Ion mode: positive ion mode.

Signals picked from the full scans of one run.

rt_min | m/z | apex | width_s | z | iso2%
2.78 | 615.559 | 4.6e3 | 2 | - | -
2.78 | 580.087 | 4.5e3 | 2 | - | -
2.78 | 416.198 | 4.3e3 | 2 | 2 | -
2.78 | 492.447 | 4.2e3 | 2 | - | -
2.78 | 911.947 | 4.9e3 | 3 | 2 | -
2.78 | 456.237 | 4.7e3 | 3 | - | -
2.78 | 544.624 | 3.7e3 | 3 | 3 | -
2.78 | 615.306 | 3.5e3 | 2 | 2 | -
2.78 | 793.447 | 3.3e3 | 2 | - | -
2.78 | 611.846 | 3.3e3 | 2 | - | -
2.78 | 375.658 | 3.2e3 | 2 | - | -
2.79 | 442.925 | 1.9e4 | 2 | 3 | -
2.79 | 248.223 | 1.7e4 | 2 | 1 | -
2.79 | 663.888 | 1.2e4 | 3 | 2 | -
2.79 | 562.055 | 3.5e3 | 2 | - | -
2.79 | 255.945 | 1.6e4 | 14 | - | -
2.79 | 663.882 | 1.1e4 | 2 | 2 | -
2.79 | 420.761 | 4.2e3 | 3 | 2 | -
2.79 | 455.572 | 4.0e3 | 3 | - | -
2.79 | 455.913 | 3.4e3 | 3 | - | -
2.80 | 328.223 | 8.8e3 | 2 | - | -
2.80 | 481.748 | 8.5e3 | 2 | - | -
2.80 | 481.496 | 8.0e3 | 2 | 2 | -
2.80 | 446.259 | 4.0e3 | 3 | 1 | -
2.80 | 609.822 | 3.5e3 | 3 | 2 | -
2.80 | 447.598 | 4.1e3 | 3 | 3 | -
2.80 | 641.657 | 3.9e3 | 2 | - | -
2.81 | 462.256 | 8.2e3 | 3 | - | -
2.81 | 409.201 | 3.4e3 | 3 | - | -
2.81 | 313.168 | 4.3e3 | 2 | - | -
2.82 | 433.981 | 2.3e4 | 2 | 2 | -
2.82 | 434.233 | 2.2e4 | 2 | - | -
2.82 | 866.949 | 9.5e3 | 2 | 2 | -
2.82 | 429.728 | 9.0e3 | 2 | - | -
2.82 | 469.257 | 7.9e3 | 3 | 2 | -
2.82 | 443.720 | 6.4e3 | 2 | - | -
2.82 | 443.469 | 6.1e3 | 3 | - | -
2.82 | 585.629 | 4.5e3 | 2 | 3 | -
2.82 | 593.313 | 3.5e3 | 2 | 2 | -
2.82 | 590.954 | 1.1e4 | 2 | 1 | -
2.82 | 429.479 | 1.1e4 | 2 | 2 | -
2.82 | 429.733 | 9.5e3 | 2 | - | -
2.82 | 695.041 | 7.1e3 | 3 | 1 | -
2.82 | 591.623 | 5.0e3 | 3 | - | -
2.82 | 695.706 | 4.6e3 | 3 | - | -
2.82 | 434.733 | 4.6e3 | 3 | - | -
2.82 | 513.300 | 4.1e3 | 3 | - | -
2.83 | 521.783 | 9.0e3 | 2 | 2 | -
2.83 | 481.261 | 2.5e4 | 2 | 1 | -
2.83 | 459.281 | 6.0e3 | 3 | - | -
2.83 | 643.832 | 4.8e3 | 2 | 2 | -
2.84 | 320.712 | 3.9e3 | 2 | - | -
2.84 | 880.405 | 3.5e3 | 3 | - | -
2.84 | 787.466 | 3.2e3 | 3 | - | -
2.84 | 239.966 | 7.9e3 | 9 | - | -
2.84 | 601.984 | 4.3e3 | 3 | 3 | -
2.84 | 459.680 | 3.2e3 | 2 | - | -
2.85 | 257.161 | 1.8e4 | 3 | 1 | -
2.85 | 451.991 | 5.1e3 | 2 | - | -
2.85 | 86.096 | 3.2e3 | 3 | - | -
2.85 | 454.245 | 3.9e3 | 3 | 3 | -
2.85 | 645.314 | 3.6e3 | 3 | - | -
2.86 | 730.081 | 4.4e3 | 3 | 3 | -
2.86 | 594.614 | 2.3e4 | 2 | 3 | -
2.86 | 847.896 | 9.0e3 | 3 | 2 | -
2.86 | 519.298 | 5.8e3 | 3 | 3 | -
2.86 | 538.528 | 3.8e3 | 2 | - | -
2.86 | 538.281 | 3.7e3 | 3 | 2 | -
2.86 | 455.948 | 3.3e3 | 2 | - | -
2.87 | 539.786 | 9.9e3 | 5 | 2 | -
2.87 | 433.943 | 8.9e3 | 2 | 2 | -
2.87 | 578.586 | 7.7e3 | 2 | 3 | -
2.87 | 434.192 | 6.5e3 | 2 | 2 | -
2.87 | 554.264 | 4.1e3 | 3 | 3 | -
2.87 | 455.703 | 3.9e3 | 2 | 2 | -
2.87 | 552.783 | 8.8e3 | 3 | 2 | -
2.87 | 469.752 | 8.4e3 | 3 | - | -
2.87 | 469.500 | 7.4e3 | 3 | 2 | -
2.87 | 552.534 | 6.3e3 | 2 | 1 | -
2.87 | 625.663 | 4.6e3 | 3 | 3 | -
2.87 | 282.907 | 3.3e3 | 17 | - | -
2.88 | 785.393 | 1.1e4 | 2 | 2 | -
2.88 | 393.952 | 9.2e3 | 3 | - | -
2.88 | 360.186 | 7.5e3 | 3 | 3 | -
2.88 | 474.909 | 7.2e3 | 2 | 3 | -
2.88 | 536.580 | 6.2e3 | 2 | 3 | -
2.88 | 402.687 | 5.9e3 | 2 | 2 | -
2.88 | 580.826 | 5.2e3 | 2 | 1 | -
2.88 | 416.230 | 5.1e3 | 2 | - | -
2.88 | 501.603 | 4.8e3 | 2 | 3 | -
2.88 | 522.306 | 3.3e3 | 3 | - | -
2.89 | 402.942 | 5.5e3 | 3 | - | -
2.89 | 516.314 | 4.7e3 | 2 | - | -
2.89 | 577.299 | 4.5e3 | 2 | 2 | -
2.89 | 531.792 | 4.1e3 | 2 | - | -
2.89 | 577.552 | 5.9e3 | 2 | - | -
2.90 | 637.867 | 6.6e3 | 3 | 2 | -
2.90 | 648.842 | 3.9e3 | 3 | 2 | -
2.90 | 581.314 | 3.2e3 | 1 | 2 | -
2.90 | 681.381 | 8.2e3 | 3 | 2 | -
2.90 | 703.362 | 3.8e3 | 3 | 2 | -
2.90 | 407.708 | 3.5e3 | 2 | - | -
2.90 | 692.367 | 3.3e3 | 2 | 2 | -
2.91 | 520.332 | 2.1e4 | 2 | - | -
2.91 | 462.742 | 1.3e4 | 2 | 2 | -
2.91 | 525.286 | 1.1e4 | 2 | - | -
2.91 | 704.385 | 3.8e3 | 3 | 3 | -
2.91 | 434.230 | 3.7e3 | 2 | - | -
2.91 | 528.546 | 4.3e3 | 3 | - | -
2.91 | 224.072 | 4.1e3 | 3 | - | -
2.91 | 704.060 | 3.3e3 | 3 | 1 | -
2.92 | 394.861 | 1.1e4 | 3 | 3 | -
2.92 | 118.122 | 4.6e3 | 8 | - | -
2.93 | 471.258 | 2.1e4 | 3 | - | -
2.93 | 471.007 | 1.7e4 | 2 | 2 | -
2.93 | 591.786 | 1.5e4 | 2 | 2 | -
2.93 | 583.803 | 1.4e4 | 3 | 2 | -
2.93 | 627.674 | 9.6e3 | 3 | 3 | -
2.93 | 471.762 | 4.7e3 | 3 | - | -
2.93 | 331.650 | 4.3e3 | 2 | 2 | -
2.93 | 415.735 | 4.1e3 | 2 | - | -
2.93 | 594.788 | 3.5e3 | 3 | 2 | -
2.93 | 604.316 | 5.3e3 | 3 | - | -
2.93 | 602.777 | 4.8e3 | 2 | - | -
2.93 | 630.863 | 4.7e3 | 3 | 2 | -
2.93 | 389.197 | 4.6e3 | 2 | 3 | -
2.93 | 507.007 | 3.7e3 | 3 | - | -
2.94 | 541.287 | 1.0e4 | 2 | 2 | -
2.94 | 798.422 | 6.3e3 | 3 | 2 | -
2.94 | 506.758 | 5.1e3 | 3 | - | -
2.94 | 591.279 | 5.6e3 | 3 | - | -
2.94 | 465.239 | 5.4e3 | 3 | 3 | -
2.95 | 400.239 | 1.2e4 | 2 | 3 | -
2.95 | 611.342 | 5.6e3 | 1 | - | -
2.95 | 412.875 | 5.4e3 | 2 | - | -
2.95 | 514.803 | 4.9e3 | 3 | 2 | -
2.95 | 90.526 | 3.5e3 | 83 | - | -
2.95 | 697.357 | 3.2e3 | 3 | 2 | -
2.95 | 671.813 | 1.8e4 | 2 | 2 | -
2.95 | 600.842 | 7.7e3 | 2 | - | -
2.95 | 503.763 | 7.2e3 | 3 | 2 | -
2.95 | 460.859 | 7.0e3 | 2 | 3 | -
2.95 | 618.822 | 4.6e3 | 3 | - | -
2.95 | 690.783 | 3.8e3 | 2 | 2 | -
2.95 | 345.896 | 3.4e3 | 2 | - | -
2.96 | 571.328 | 6.7e3 | 3 | 2 | -
2.96 | 413.214 | 4.5e3 | 3 | 3 | -
2.96 | 779.173 | 3.8e3 | 2 | 2 | -
2.96 | 169.046 | 5.5e3 | 192 | - | -
2.96 | 441.760 | 3.8e3 | 2 | 2 | -
2.96 | 779.414 | 3.5e3 | 3 | - | -
2.96 | 274.965 | 3.4e3 | 22 | - | -
2.97 | 569.146 | 4.2e3 | 3 | - | -
2.97 | 441.508 | 3.7e3 | 2 | 2 | -
2.97 | 568.981 | 3.7e3 | 3 | 2 | -
2.97 | 682.569 | 3.6e3 | 3 | - | -
2.97 | 588.341 | 3.5e3 | 2 | 1 | -
2.97 | 564.357 | 8.9e3 | 2 | 1 | -
2.97 | 606.845 | 6.4e3 | 3 | 2 | -
2.97 | 569.313 | 6.4e3 | 3 | - | -
2.97 | 522.207 | 3.3e3 | 2 | 2 | -
2.98 | 621.648 | 4.3e3 | 2 | 3 | -
2.98 | 276.126 | 6.4e3 | 3 | - | -
2.98 | 459.266 | 5.9e3 | 2 | 2 | -
2.98 | 360.211 | 3.9e3 | 4 | - | -
2.98 | 705.845 | 3.8e3 | 3 | 2 | -
2.99 | 255.945 | 1.7e4 | 9 | 1 | -
2.99 | 612.337 | 1.6e4 | 2 | 1 | -
2.99 | 459.518 | 5.0e3 | 2 | - | -
2.99 | 325.645 | 4.5e3 | 3 | - | -
2.99 | 612.019 | 3.7e3 | 2 | - | -
3.00 | 239.969 | 7.8e3 | 4 | - | -
3.00 | 535.608 | 3.8e3 | 2 | 3 | -
3.00 | 436.753 | 1.2e4 | 2 | 2 | -
3.00 | 282.907 | 3.4e3 | 3 | - | -
3.01 | 265.223 | 1.7e4 | 3 | 2 | -
3.01 | 342.239 | 5.3e3 | 4 | - | -
3.01 | 616.660 | 3.5e3 | 2 | 3 | -
3.01 | 674.025 | 3.5e3 | 3 | 3 | -
3.01 | 660.336 | 4.5e3 | 3 | 3 | -
3.01 | 783.359 | 4.4e3 | 2 | - | -
3.01 | 640.375 | 3.2e3 | 2 | - | -
3.02 | 280.099 | 7.1e3 | 3 | - | -
3.02 | 458.859 | 4.0e3 | 2 | - | -
3.02 | 508.027 | 2.0e4 | 3 | 2 | -
3.02 | 507.777 | 1.8e4 | 3 | 2 | -
3.02 | 676.696 | 1.0e4 | 3 | 3 | -
3.02 | 556.322 | 8.6e3 | 2 | 2 | -
3.03 | 535.555 | 1.1e4 | 3 | 3 | -
3.03 | 874.401 | 3.6e3 | 2 | - | -
3.03 | 523.242 | 3.5e3 | 3 | 3 | -
3.03 | 652.025 | 6.6e3 | 2 | 3 | -
3.03 | 608.385 | 4.5e3 | 2 | - | -
3.04 | 553.949 | 4.8e3 | 2 | 3 | -
3.04 | 830.420 | 3.3e3 | 3 | 2 | -
3.04 | 408.213 | 3.6e3 | 4 | - | -
3.05 | 779.896 | 3.9e3 | 2 | - | -
3.06 | 520.268 | 1.1e4 | 2 | 3 | -
3.06 | 575.809 | 6.3e3 | 2 | 1 | -
3.06 | 360.212 | 5.4e3 | 2 | - | -
3.06 | 695.825 | 3.9e3 | 2 | - | -
3.06 | 478.293 | 3.3e3 | 3 | 2 | -
3.06 | 539.792 | 1.0e4 | 3 | 2 | -
3.06 | 576.303 | 4.0e3 | 3 | - | -
3.06 | 927.417 | 3.8e3 | 3 | 3 | -
3.06 | 457.262 | 3.7e3 | 3 | - | -
3.06 | 720.051 | 3.2e3 | 3 | - | -
3.07 | 540.040 | 1.3e4 | 3 | - | -
3.07 | 539.787 | 8.9e3 | 3 | 2 | -
3.07 | 502.779 | 5.0e3 | 2 | - | -
3.07 | 540.541 | 3.5e3 | 2 | - | -
3.08 | 817.932 | 5.4e3 | 2 | 2 | -
3.08 | 588.869 | 3.4e3 | 3 | 2 | -
3.08 | 484.246 | 1.6e4 | 2 | 2 | -
3.08 | 491.730 | 1.0e4 | 3 | - | -
3.08 | 481.235 | 6.7e3 | 2 | 3 | -
3.08 | 491.940 | 6.2e3 | 2 | - | -
3.08 | 558.275 | 4.5e3 | 2 | 3 | -
3.08 | 503.219 | 4.4e3 | 2 | 2 | -
3.08 | 690.349 | 4.3e3 | 3 | - | -
3.08 | 736.381 | 3.2e3 | 3 | - | -
3.09 | 627.328 | 1.3e4 | 3 | 3 | -
3.09 | 569.638 | 6.9e3 | 3 | 3 | -
3.09 | 427.733 | 6.2e3 | 3 | - | -
3.09 | 470.998 | 5.9e3 | 3 | - | -
3.09 | 725.044 | 4.9e3 | 3 | 3 | -
3.09 | 502.771 | 4.5e3 | 3 | - | -
3.09 | 834.980 | 9.2e3 | 2 | 2 | -
3.09 | 427.480 | 6.9e3 | 3 | 2 | -
3.09 | 491.259 | 5.0e3 | 2 | 3 | -
3.09 | 736.878 | 4.7e3 | 2 | 2 | -
3.09 | 471.251 | 4.0e3 | 2 | - | -
3.09 | 126.992 | 3.2e3 | 2 | - | -
3.09 | 625.311 | 3.2e3 | 3 | - | -
3.10 | 539.300 | 4.3e3 | 2 | 3 | -
3.10 | 757.882 | 3.6e3 | 3 | - | -
3.11 | 505.592 | 9.9e3 | 3 | 3 | -
3.11 | 257.975 | 7.5e3 | 141 | - | -
3.11 | 440.504 | 4.0e3 | 2 | - | -
3.11 | 423.569 | 3.8e3 | 2 | 3 | -
3.11 | 440.255 | 3.8e3 | 3 | 2 | -
3.11 | 586.670 | 3.6e3 | 3 | 3 | -
3.11 | 459.747 | 3.4e3 | 3 | - | -
3.11 | 243.206 | 2.4e4 | 3 | 1 | -
3.11 | 486.583 | 4.4e3 | 2 | 3 | -
3.11 | 451.221 | 3.6e3 | 3 | - | -
3.11 | 548.048 | 3.5e3 | 2 | - | -
3.11 | 737.323 | 3.2e3 | 2 | 2 | -
3.12 | 497.211 | 1.4e4 | 3 | 3 | -
3.12 | 745.317 | 5.4e3 | 2 | 2 | -
3.12 | 451.216 | 4.3e3 | 2 | - | -
3.12 | 509.860 | 3.5e3 | 3 | - | -
3.12 | 470.761 | 1.8e4 | 2 | 2 | -
3.12 | 734.383 | 4.8e3 | 3 | 2 | -
3.12 | 535.807 | 4.8e3 | 2 | - | -
3.12 | 556.323 | 3.4e3 | 3 | 3 | -
3.13 | 422.552 | 1.2e4 | 3 | 3 | -
3.13 | 633.322 | 1.0e4 | 2 | 2 | -
3.13 | 614.355 | 7.0e3 | 3 | 2 | -
3.13 | 536.056 | 4.7e3 | 3 | 2 | -
3.13 | 734.373 | 4.4e3 | 2 | 1 | -
3.13 | 435.198 | 3.8e3 | 3 | 3 | -
3.13 | 655.885 | 3.7e3 | 2 | 2 | -
3.13 | 537.906 | 3.4e3 | 2 | 3 | -
3.14 | 282.903 | 3.4e3 | 3 | - | -
3.14 | 545.001 | 3.3e3 | 3 | - | -
3.14 | 752.637 | 3.5e3 | 3 | - | -
3.14 | 403.932 | 3.2e3 | 2 | - | -
3.15 | 713.686 | 1.7e4 | 2 | 3 | -
3.15 | 273.166 | 1.3e4 | 4 | 1 | -
3.15 | 229.142 | 9.1e3 | 7 | - | -
3.15 | 545.254 | 4.1e3 | 3 | - | -
3.15 | 464.269 | 4.0e3 | 2 | - | -
3.15 | 559.345 | 8.6e3 | 2 | - | -
3.15 | 217.107 | 5.5e3 | 3 | - | -
3.15 | 513.531 | 5.0e3 | 2 | - | -
3.15 | 513.280 | 4.5e3 | 3 | 2 | -
3.15 | 464.018 | 3.2e3 | 3 | 2 | -
3.16 | 239.088 | 1.4e4 | 3 | - | -
3.16 | 521.018 | 6.5e3 | 3 | - | -
3.16 | 260.185 | 6.4e3 | 2 | - | -
3.16 | 562.306 | 4.3e3 | 2 | - | -
3.16 | 502.321 | 4.0e3 | 2 | - | -
3.16 | 562.505 | 3.5e3 | 2 | - | -
3.16 | 684.033 | 3.5e3 | 2 | 1 | -
3.16 | 702.877 | 3.3e3 | 2 | - | -
3.16 | 716.422 | 6.1e3 | 2 | 1 | -
3.16 | 520.771 | 5.9e3 | 3 | 2 | -
3.16 | 439.700 | 5.1e3 | 3 | 2 | -
3.16 | 694.026 | 4.4e3 | 3 | 3 | -
3.16 | 460.254 | 3.9e3 | 2 | - | -
3.17 | 358.712 | 1.4e4 | 3 | 2 | -
3.17 | 840.449 | 6.5e3 | 3 | 1 | -
3.17 | 377.685 | 5.5e3 | 3 | 2 | -
3.17 | 781.410 | 3.3e3 | 3 | 3 | -
3.17 | 204.105 | 9.2e3 | 3 | - | -
3.17 | 394.196 | 4.8e3 | 3 | - | -
3.18 | 282.907 | 3.7e3 | 9 | - | -
3.19 | 477.303 | 3.7e3 | 3 | 2 | -
3.19 | 521.805 | 8.3e3 | 2 | 2 | -
3.20 | 282.903 | 3.6e3 | 2 | - | -
3.21 | 503.536 | 1.0e4 | 2 | - | -
3.21 | 503.784 | 1.0e4 | 3 | 2 | -
3.22 | 430.242 | 9.2e3 | 3 | 1 | -
3.22 | 503.788 | 8.6e3 | 3 | 2 | -
3.22 | 671.047 | 4.4e3 | 3 | 3 | -
3.22 | 682.854 | 3.8e3 | 2 | - | -
3.22 | 534.550 | 3.5e3 | 2 | - | -
3.22 | 581.643 | 1.3e4 | 2 | 3 | -
3.22 | 619.346 | 8.9e3 | 2 | 1 | -
3.23 | 255.945 | 1.6e4 | 3 | - | -
3.24 | 431.708 | 1.1e4 | 2 | 2 | -
3.24 | 576.319 | 4.4e3 | 2 | - | -
3.24 | 689.899 | 4.3e3 | 3 | 2 | -
3.24 | 576.076 | 3.2e3 | 3 | 2 | -
3.24 | 394.196 | 4.2e3 | 3 | - | -
3.26 | 642.318 | 5.6e3 | 4 | - | -
3.26 | 644.327 | 4.5e3 | 3 | 2 | -
3.26 | 633.338 | 2.3e4 | 2 | 2 | -
3.26 | 641.323 | 2.1e4 | 3 | 2 | -
3.26 | 427.884 | 1.6e4 | 3 | 3 | -
3.26 | 563.810 | 6.7e3 | 2 | 2 | -
3.26 | 652.311 | 6.5e3 | 2 | 2 | -
3.26 | 660.296 | 5.5e3 | 3 | 2 | -
3.26 | 440.532 | 3.3e3 | 3 | 3 | -
3.27 | 682.335 | 6.4e3 | 3 | 2 | -
3.27 | 683.346 | 3.3e3 | 3 | - | -
3.27 | 259.199 | 8.9e3 | 3 | - | -
3.27 | 718.364 | 5.9e3 | 2 | - | -
3.27 | 718.696 | 3.6e3 | 3 | - | -
3.28 | 272.933 | 8.2e3 | 35 | - | -
3.28 | 553.781 | 1.4e4 | 3 | - | -
3.28 | 738.369 | 5.4e3 | 4 | - | -
3.28 | 554.280 | 4.4e3 | 3 | - | -
3.29 | 553.531 | 1.2e4 | 3 | 2 | -
3.29 | 737.702 | 7.3e3 | 3 | 3 | -
3.29 | 203.063 | 6.9e3 | 4 | - | -
3.30 | 538.788 | 3.4e3 | 2 | - | -
3.30 | 717.712 | 4.7e3 | 2 | 3 | -
3.30 | 315.077 | 4.3e3 | 3 | - | -
3.31 | 406.651 | 3.9e3 | 3 | 2 | -
3.31 | 736.382 | 4.9e3 | 3 | 2 | -
3.31 | 471.943 | 4.5e3 | 3 | 3 | -
3.32 | 666.856 | 1.1e4 | 2 | 2 | -
3.32 | 732.586 | 6.5e3 | 3 | 2 | -
3.32 | 732.838 | 6.4e3 | 3 | - | -
3.32 | 976.112 | 4.7e3 | 3 | 3 | -
3.32 | 656.581 | 4.1e3 | 3 | 2 | -
3.32 | 732.334 | 4.1e3 | 2 | - | -
3.32 | 575.987 | 4.1e3 | 2 | 3 | -
3.32 | 369.146 | 3.5e3 | 3 | - | -
3.33 | 939.741 | 1.5e4 | 5 | 3 | -
3.33 | 846.370 | 1.5e4 | 2 | - | -
3.33 | 185.114 | 9.7e3 | 2 | - | -
3.33 | 772.693 | 5.0e3 | 2 | - | -
3.33 | 781.414 | 4.3e3 | 3 | 3 | -
3.33 | 713.952 | 3.8e3 | 4 | - | -
3.33 | 756.358 | 3.7e3 | 3 | - | -
3.33 | 846.268 | 2.2e4 | 3 | - | -
3.33 | 939.962 | 2.1e4 | 4 | - | -
3.33 | 939.851 | 2.1e4 | 4 | - | -
3.33 | 769.610 | 1.4e4 | 5 | - | -
3.33 | 940.180 | 1.2e4 | 5 | - | -
3.33 | 940.296 | 8.7e3 | 4 | - | -
3.33 | 907.026 | 5.6e3 | 3 | - | -
3.33 | 604.627 | 4.8e3 | 3 | - | -
3.33 | 756.191 | 4.7e3 | 3 | - | -
3.33 | 830.679 | 4.5e3 | 4 | - | -
3.33 | 906.823 | 4.3e3 | 2 | - | -
3.33 | 907.429 | 4.0e3 | 2 | - | -
3.33 | 819.146 | 3.5e3 | 3 | - | -
3.33 | 848.163 | 3.5e3 | 2 | - | -
3.33 | 645.334 | 3.4e3 | 3 | - | -
3.33 | 905.920 | 3.3e3 | 3 | - | -
3.33 | 591.643 | 3.3e3 | 2 | 3 | -
3.33 | 940.519 | 3.2e3 | 5 | - | -
3.34 | 650.979 | 2.2e4 | 4 | - | -
3.34 | 651.131 | 1.7e4 | 4 | - | -
3.34 | 940.189 | 1.3e4 | 2 | - | -
3.34 | 705.561 | 1.1e4 | 3 | - | -
3.34 | 651.284 | 8.2e3 | 3 | - | -
3.34 | 849.761 | 5.2e3 | 2 | - | -
3.34 | 766.778 | 5.0e3 | 4 | - | -
3.34 | 907.223 | 4.9e3 | 3 | - | -
3.34 | 611.976 | 4.4e3 | 2 | 3 | -
3.34 | 944.178 | 4.4e3 | 4 | - | -
3.34 | 850.064 | 3.7e3 | 2 | - | -
3.34 | 651.444 | 3.7e3 | 3 | - | -
3.34 | 849.863 | 4.6e3 | 5 | - | -
3.34 | 689.351 | 4.1e3 | 3 | - | -
3.34 | 705.728 | 3.6e3 | 3 | - | -
3.34 | 944.062 | 3.3e3 | 4 | 3 | -
3.34 | 906.103 | 3.3e3 | 4 | - | -
3.35 | 240.150 | 1.4e4 | 3 | - | -
3.35 | 895.621 | 8.0e3 | 3 | - | -
3.35 | 895.823 | 7.1e3 | 3 | - | -
3.35 | 746.355 | 6.7e3 | 2 | 3 | -
3.35 | 895.420 | 6.2e3 | 3 | - | -
3.35 | 896.025 | 4.5e3 | 3 | - | -
3.35 | 832.996 | 3.9e3 | 2 | - | -
